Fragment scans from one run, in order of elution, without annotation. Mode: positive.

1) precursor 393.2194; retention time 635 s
146.9874 -- 144
159.9743 -- 147
187.0718 -- 150
187.9809 -- 137
192.8363 -- 127
199.1672 -- 140
256.0699 -- 137
267.0693 -- 137
268.9809 -- 127
296.9093 -- 178
345.1946 -- 130
347.1892 -- 999
350.8881 -- 137
365.1932 -- 407
367.1961 -- 260
370.2022 -- 229
381.8359 -- 144
393.2146 -- 240

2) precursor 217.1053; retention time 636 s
90.9453 -- 108
91.0517 -- 88
113.9630 -- 55
117.9727 -- 90
129.9710 -- 88
134.9575 -- 73
144.9811 -- 95
145.9685 -- 85
149.9570 -- 85
153.9602 -- 93
159.9697 -- 93
165.9876 -- 85
169.9459 -- 83
170.9566 -- 83
176.9829 -- 93
193.9962 -- 65
203.9384 -- 83
217.1056 -- 999

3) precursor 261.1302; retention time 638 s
118.9456 -- 94
151.9871 -- 109
168.9270 -- 146
170.9985 -- 195
179.8691 -- 97
191.9975 -- 82
196.9250 -- 153
217.0424 -- 67
217.9151 -- 120
220.9318 -- 105
223.8508 -- 79
226.1379 -- 123
233.8227 -- 120
237.9045 -- 123
254.9533 -- 75
259.1215 -- 202
261.1313 -- 999

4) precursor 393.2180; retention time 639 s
139.0138 -- 122
149.0215 -- 122
167.0340 -- 149
169.0002 -- 161
174.9887 -- 131
179.0516 -- 125
187.0049 -- 155
199.1678 -- 134
223.0620 -- 143
320.8897 -- 167
325.0978 -- 128
329.1742 -- 367
345.1780 -- 143
345.1998 -- 131
347.1865 -- 999
365.1935 -- 239
370.2083 -- 155
393.2177 -- 286

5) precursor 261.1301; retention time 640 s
75.0617 -- 78
86.0947 -- 71
129.0657 -- 59
145.9664 -- 76
147.9620 -- 81
155.9754 -- 86
159.9757 -- 109
186.9371 -- 78
203.0055 -- 93
214.9341 -- 76
226.8885 -- 107
231.9075 -- 126
237.9221 -- 109
240.8546 -- 62
244.0374 -- 81
254.8904 -- 78
255.9144 -- 78
261.1285 -- 999

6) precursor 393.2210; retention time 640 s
95.0874 -- 150
151.0190 -- 175
165.0284 -- 143
194.0692 -- 146
195.0473 -- 157
211.1076 -- 203
215.0399 -- 175
224.0428 -- 146
269.0720 -- 143
297.1149 -- 150
299.8815 -- 143
318.3428 -- 182
325.1498 -- 539
327.1426 -- 146
347.1871 -- 999
348.1836 -- 210
367.8312 -- 143
381.8438 -- 153

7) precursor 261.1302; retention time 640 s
81.0715 -- 105
84.0820 -- 103
164.8991 -- 97
164.9869 -- 78
188.9269 -- 78
213.8875 -- 83
219.9417 -- 83
228.9335 -- 111
234.8994 -- 83
237.9686 -- 153
240.9867 -- 111
241.8822 -- 75
246.9235 -- 103
251.8868 -- 75
254.8763 -- 92
257.9798 -- 75
259.1230 -- 108
261.1335 -- 999

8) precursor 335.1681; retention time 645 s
117.0535 -- 165
164.9983 -- 150
173.0063 -- 150
180.8828 -- 215
184.9650 -- 195
188.8404 -- 160
190.8760 -- 180
191.0051 -- 200
199.9131 -- 205
219.9697 -- 170
226.8842 -- 220
255.0614 -- 185
255.2298 -- 225
264.0388 -- 355
266.9109 -- 225
283.9012 -- 185
333.1539 -- 305
335.1720 -- 999

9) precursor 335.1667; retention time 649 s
81.0715 -- 204
113.9785 -- 217
133.1050 -- 199
140.9969 -- 204
155.9823 -- 227
165.0350 -- 194
191.0496 -- 227
219.8700 -- 305
227.2030 -- 324
237.8933 -- 204
253.8833 -- 222
269.0737 -- 259
271.8708 -- 199
296.8561 -- 204
318.8568 -- 194
332.1556 -- 204
333.1583 -- 611
335.1642 -- 999

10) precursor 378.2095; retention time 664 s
132.9933 -- 85
151.9859 -- 85
155.0144 -- 127
226.8945 -- 132
315.1449 -- 88
331.1381 -- 222
332.8661 -- 189
333.1735 -- 120
335.1714 -- 455
336.1669 -- 146
337.1826 -- 196
351.1759 -- 108
352.1696 -- 141
353.1787 -- 291
354.8330 -- 97
355.1906 -- 999
356.1927 -- 318
357.2021 -- 92

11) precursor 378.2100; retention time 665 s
81.0703 -- 192
141.0007 -- 132
151.9592 -- 115
166.9527 -- 120
175.9911 -- 132
196.9109 -- 132
257.0789 -- 152
281.1011 -- 137
283.1096 -- 112
314.1350 -- 120
329.6519 -- 112
335.1626 -- 742
337.1836 -- 292
344.9169 -- 115
353.1767 -- 470
354.2010 -- 265
355.1938 -- 999
356.1974 -- 117

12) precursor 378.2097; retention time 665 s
148.9896 -- 170
162.0115 -- 173
179.0155 -- 189
193.0641 -- 146
281.0922 -- 133
296.1167 -- 133
314.8174 -- 282
331.8234 -- 189
333.8242 -- 162
335.1640 -- 808
336.1760 -- 218
337.1706 -- 207
338.1929 -- 165
353.1942 -- 252
354.1782 -- 170
355.1905 -- 999
356.1941 -- 608
375.2164 -- 138

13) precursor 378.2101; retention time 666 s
90.9479 -- 107
133.8467 -- 80
161.0308 -- 98
165.0355 -- 157
179.9874 -- 83
198.0416 -- 80
227.1976 -- 139
251.1127 -- 83
315.1698 -- 85
332.8571 -- 110
333.1705 -- 85
334.1652 -- 148
335.1657 -- 407
337.1730 -- 90
338.8842 -- 83
353.1968 -- 145
355.1959 -- 999
356.1971 -- 310

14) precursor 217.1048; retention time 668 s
131.9525 -- 116
131.9725 -- 90
134.9907 -- 168
151.9400 -- 126
153.9563 -- 81
159.9630 -- 84
174.9522 -- 77
175.9882 -- 161
178.1704 -- 42
184.9591 -- 68
185.9135 -- 113
193.9936 -- 126
206.9962 -- 103
209.9506 -- 84
217.1053 -- 999

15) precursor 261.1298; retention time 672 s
110.0930 -- 65
151.9859 -- 56
159.9709 -- 56
160.9105 -- 65
163.1481 -- 65
166.9314 -- 69
174.0231 -- 48
195.9373 -- 67
197.9927 -- 94
208.9737 -- 50
213.9955 -- 84
215.8741 -- 63
220.9259 -- 84
237.9450 -- 186
242.8838 -- 56
249.9299 -- 73
259.1154 -- 148
261.1310 -- 999

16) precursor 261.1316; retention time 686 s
86.0966 -- 100
173.9712 -- 74
199.1752 -- 102
221.9721 -- 94
240.0152 -- 91
243.2104 -- 54
261.1298 -- 999

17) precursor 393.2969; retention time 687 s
89.0617 -- 52
103.0742 -- 47
114.0907 -- 53
149.0226 -- 127
158.9919 -- 47
164.9749 -- 47
281.1641 -- 58
285.9449 -- 51
304.1437 -- 51
319.0749 -- 66
319.2968 -- 47
329.1774 -- 60
345.1929 -- 71
353.1850 -- 74
354.9894 -- 47
365.1789 -- 58
376.0358 -- 48
393.3001 -- 999

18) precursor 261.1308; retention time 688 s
98.9851 -- 108
177.0280 -- 111
182.1902 -- 94
205.9396 -- 94
217.1279 -- 118
219.9635 -- 90
229.0361 -- 135
229.1404 -- 101
237.9096 -- 97
237.9440 -- 108
238.8917 -- 128
245.0427 -- 90
254.1491 -- 194
259.0820 -- 121
261.1298 -- 999

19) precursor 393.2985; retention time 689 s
86.0944 -- 999
101.0620 -- 714
133.9682 -- 632
149.0204 -- 653
169.0005 -- 918
178.9977 -- 612
184.9763 -- 591
218.0811 -- 551
224.9956 -- 755
255.0842 -- 632
322.9034 -- 551
326.1521 -- 571
329.1822 -- 612
347.1850 -- 571
355.1897 -- 530
382.2404 -- 836
391.2121 -- 775
391.2800 -- 571

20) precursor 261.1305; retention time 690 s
110.0717 -- 115
158.0961 -- 155
169.0384 -- 98
178.9988 -- 115
194.9529 -- 49
226.8980 -- 129
235.0817 -- 102
259.1063 -- 111
261.1280 -- 999

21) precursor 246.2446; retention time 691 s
95.0820 -- 54
106.0892 -- 60
141.9523 -- 49
146.0891 -- 49
151.0843 -- 67
164.1515 -- 63
175.0921 -- 54
210.9172 -- 49
216.0888 -- 76
234.8990 -- 40
246.2428 -- 999

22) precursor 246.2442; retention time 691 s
124.0835 -- 856
193.1616 -- 913
205.0640 -- 999
208.1862 -- 999
244.1949 -- 428

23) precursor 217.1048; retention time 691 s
123.0819 -- 45
126.9767 -- 89
151.9409 -- 181
217.1057 -- 999

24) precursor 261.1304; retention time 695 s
87.0429 -- 114
123.0734 -- 103
145.1014 -- 109
156.0928 -- 84
189.1100 -- 100
208.8800 -- 106
213.8793 -- 33
231.8886 -- 54
238.8845 -- 71
259.1857 -- 68
261.1306 -- 999

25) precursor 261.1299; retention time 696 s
133.9682 -- 47
134.1046 -- 59
141.0543 -- 112
141.0677 -- 131
208.8798 -- 115
241.2723 -- 78
259.1136 -- 227
261.1324 -- 999

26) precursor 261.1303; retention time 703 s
174.0898 -- 110
236.8825 -- 168
237.8810 -- 81
239.2435 -- 39
255.9519 -- 64
261.1321 -- 999

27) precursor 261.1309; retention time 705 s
137.0979 -- 130
163.1478 -- 98
177.1140 -- 106
191.1201 -- 103
231.2442 -- 87
243.1903 -- 49
261.1298 -- 999

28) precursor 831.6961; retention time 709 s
283.2633 -- 999
284.2651 -- 201
311.2954 -- 821
312.2994 -- 225

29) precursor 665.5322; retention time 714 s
87.0438 -- 22
98.9850 -- 16
109.1041 -- 23
117.0731 -- 33
117.0878 -- 31
118.0913 -- 17
163.1097 -- 18
177.1281 -- 21
187.1530 -- 20
234.1788 -- 16
272.1048 -- 18
299.2564 -- 20
407.3096 -- 18
662.3984 -- 30
662.5222 -- 25
663.4574 -- 47
663.5454 -- 34
665.5320 -- 999

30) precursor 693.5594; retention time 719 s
97.0992 -- 53
184.0737 -- 556
280.3019 -- 64
284.2924 -- 74
292.3000 -- 96
308.2997 -- 98
326.3060 -- 257
534.5173 -- 61
551.4960 -- 60
552.5310 -- 999
553.4392 -- 54
553.5389 -- 406
554.5391 -- 55
676.6655 -- 60
678.5753 -- 54
691.4507 -- 273
691.5531 -- 191
693.5516 -- 85

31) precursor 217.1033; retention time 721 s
156.1741 -- 139
209.0133 -- 103
217.1028 -- 999

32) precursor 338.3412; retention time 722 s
97.0668 -- 156
109.1009 -- 119
111.1232 -- 115
126.0923 -- 100
150.1403 -- 109
184.1691 -- 109
191.1833 -- 97
199.1105 -- 106
225.2266 -- 109
254.8922 -- 100
265.2620 -- 103
280.2793 -- 106
303.3110 -- 112
319.2796 -- 119
321.3093 -- 153
336.0082 -- 103
336.2516 -- 103
338.3380 -- 999

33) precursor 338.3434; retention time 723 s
84.1152 -- 93
85.0983 -- 98
86.0949 -- 91
89.0621 -- 84
97.0977 -- 112
100.0725 -- 73
119.0800 -- 86
123.1164 -- 89
125.0720 -- 84
130.9822 -- 109
134.0919 -- 86
159.1108 -- 82
265.2629 -- 112
267.1661 -- 89
303.3016 -- 282
321.3181 -- 84
328.9028 -- 86
338.3427 -- 999

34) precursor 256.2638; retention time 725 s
88.0742 -- 324
123.1196 -- 80
131.1329 -- 103
201.8678 -- 95
229.9040 -- 124
249.9089 -- 64
256.2645 -- 999

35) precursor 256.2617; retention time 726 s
102.0924 -- 126
157.0874 -- 56
214.2168 -- 110
214.2501 -- 66
225.0894 -- 40
226.8900 -- 93
231.8949 -- 76
239.1453 -- 100
244.9084 -- 83
254.1529 -- 56
256.2619 -- 999

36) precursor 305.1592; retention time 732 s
113.0605 -- 237
140.0780 -- 244
163.9087 -- 223
181.1027 -- 265
184.8889 -- 475
199.1702 -- 230
255.9422 -- 147
303.1425 -- 999
303.2664 -- 216

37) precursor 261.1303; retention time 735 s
87.0508 -- 113
178.1336 -- 53
237.8776 -- 106
249.9121 -- 53
252.0214 -- 101
254.8961 -- 75
256.9590 -- 55
261.1316 -- 999

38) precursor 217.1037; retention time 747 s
159.0708 -- 111
169.9492 -- 138
170.8660 -- 100
217.1048 -- 999

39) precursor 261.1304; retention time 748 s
117.9564 -- 98
181.9304 -- 69
186.1287 -- 66
214.9552 -- 107
218.8675 -- 104
227.8944 -- 61
236.8699 -- 150
244.8998 -- 78
249.0036 -- 90
261.1301 -- 999

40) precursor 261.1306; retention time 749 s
86.0577 -- 151
156.9472 -- 118
208.8761 -- 52
236.8778 -- 90
254.8896 -- 155
259.0869 -- 198
261.1304 -- 999

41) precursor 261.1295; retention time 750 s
187.9772 -- 63
208.8812 -- 81
228.9113 -- 81
232.9086 -- 117
255.9538 -- 76
261.1313 -- 999

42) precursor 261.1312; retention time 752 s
107.9303 -- 71
113.9621 -- 43
163.0580 -- 38
180.1383 -- 76
191.8727 -- 52
198.1846 -- 76
199.1673 -- 78
209.8947 -- 40
213.9295 -- 85
214.9342 -- 123
236.8804 -- 69
237.9995 -- 66
238.0440 -- 95
238.9560 -- 69
249.9099 -- 104
261.1307 -- 999

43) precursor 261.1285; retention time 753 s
103.9579 -- 66
126.9851 -- 62
143.9716 -- 58
156.9884 -- 45
184.9929 -- 54
194.0076 -- 80
196.9450 -- 89
210.8738 -- 95
218.8794 -- 70
230.9540 -- 103
231.9078 -- 64
237.8953 -- 163
254.8938 -- 50
256.9219 -- 85
259.1199 -- 45
261.1313 -- 999

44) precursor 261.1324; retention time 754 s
90.9472 -- 86
116.9724 -- 266
118.9582 -- 107
134.9779 -- 128
171.9896 -- 93
231.8884 -- 76
236.8954 -- 100
243.8663 -- 45
250.9212 -- 83
254.8849 -- 107
261.1319 -- 999

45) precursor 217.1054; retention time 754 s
92.9009 -- 119
115.9631 -- 109
133.9266 -- 145
135.9230 -- 42
137.9659 -- 80
151.9401 -- 109
153.9393 -- 87
173.1312 -- 67
186.9832 -- 90
210.9343 -- 93
217.1041 -- 999

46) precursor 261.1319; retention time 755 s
115.0046 -- 38
139.9852 -- 86
152.9309 -- 97
157.9776 -- 94
166.9762 -- 102
172.9644 -- 94
223.8164 -- 84
227.9373 -- 104
231.8936 -- 112
236.8763 -- 117
259.1170 -- 38
261.1284 -- 999

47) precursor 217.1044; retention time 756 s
95.0864 -- 84
116.9712 -- 49
130.9787 -- 53
133.9263 -- 133
135.9229 -- 60
151.9426 -- 345
155.0141 -- 51
169.9450 -- 142
171.9467 -- 133
174.9514 -- 43
177.9829 -- 60
217.1035 -- 999

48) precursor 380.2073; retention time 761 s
133.0010 -- 195
140.9820 -- 250
159.9787 -- 195
176.9835 -- 210
189.0045 -- 387
271.8930 -- 224
295.1232 -- 181
334.8667 -- 206
335.1786 -- 402
337.1671 -- 662
338.1622 -- 224
339.1814 -- 775
341.1793 -- 192
341.3484 -- 235
343.8571 -- 192
355.1826 -- 366
356.1930 -- 257
357.1934 -- 999

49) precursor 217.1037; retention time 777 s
92.9077 -- 77
97.9859 -- 104
106.9625 -- 77
117.9685 -- 80
126.9730 -- 107
128.9518 -- 111
130.9911 -- 141
151.9323 -- 127
165.9730 -- 74
168.9466 -- 67
169.9528 -- 40
177.0326 -- 144
198.1840 -- 80
217.1039 -- 999

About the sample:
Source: Homo sapiens
Acquired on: maXis
Method: maXis QTOF LC-MS
Data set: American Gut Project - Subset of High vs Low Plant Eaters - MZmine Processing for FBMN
